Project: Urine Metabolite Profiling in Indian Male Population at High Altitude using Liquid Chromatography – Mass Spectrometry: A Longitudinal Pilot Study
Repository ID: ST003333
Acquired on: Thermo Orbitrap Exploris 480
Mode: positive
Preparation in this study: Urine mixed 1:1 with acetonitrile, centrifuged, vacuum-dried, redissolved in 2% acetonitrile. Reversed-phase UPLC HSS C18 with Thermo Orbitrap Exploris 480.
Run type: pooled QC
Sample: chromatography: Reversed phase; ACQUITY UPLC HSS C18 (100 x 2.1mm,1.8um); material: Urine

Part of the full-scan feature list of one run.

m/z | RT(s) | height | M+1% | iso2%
394.198 | 394 | 8.7e6 | - | -
355.231 | 394 | 8.1e6 | - | -
249.124 | 394 | 8.1e6 | - | -
297.170 | 394 | 7.8e6 | - | -
162.091 | 394 | 7.6e6 | - | -
264.127 | 394 | 7.0e6 | - | -
289.116 | 394 | 6.3e6 | - | -
260.150 | 394 | 6.1e6 | - | -
423.198 | 394 | 4.8e6 | - | -
618.185 | 394 | 4.7e6 | - | -
370.186 | 394 | 4.6e6 | - | -
304.176 | 394 | 3.6e6 | - | -
433.218 | 394 | 3.5e6 | - | -
309.131 | 394 | 3.3e6 | - | -
225.124 | 394 | 3.0e6 | - | -
307.165 | 394 | 2.9e6 | - | -
470.166 | 394 | 2.9e6 | - | -
304.122 | 394 | 2.4e6 | - | -
352.176 | 394 | 2.4e6 | - | -
408.187 | 394 | 2.3e6 | - | -
278.106 | 395 | 1.4e7 | - | -
505.295 | 395 | 1.1e7 | - | -
346.067 | 395 | 1.0e7 | - | -
242.139 | 395 | 9.4e6 | - | -
175.148 | 395 | 5.9e6 | - | -
260.095 | 395 | 5.9e6 | - | -
429.187 | 395 | 5.6e6 | - | -
147.077 | 395 | 5.2e6 | - | -
281.149 | 395 | 4.7e6 | - | -
466.265 | 395 | 4.7e6 | - | -
289.111 | 395 | 4.5e6 | - | -
175.112 | 395 | 4.4e6 | - | -
233.117 | 395 | 3.5e6 | - | -
382.208 | 395 | 3.0e6 | - | -
232.100 | 395 | 2.8e6 | - | -
394.207 | 395 | 2.8e6 | - | -
431.228 | 395 | 2.7e6 | - | -
347.170 | 396 | 1.2e7 | 14 | -
191.143 | 396 | 9.6e6 | - | -
281.139 | 396 | 9.1e6 | - | -
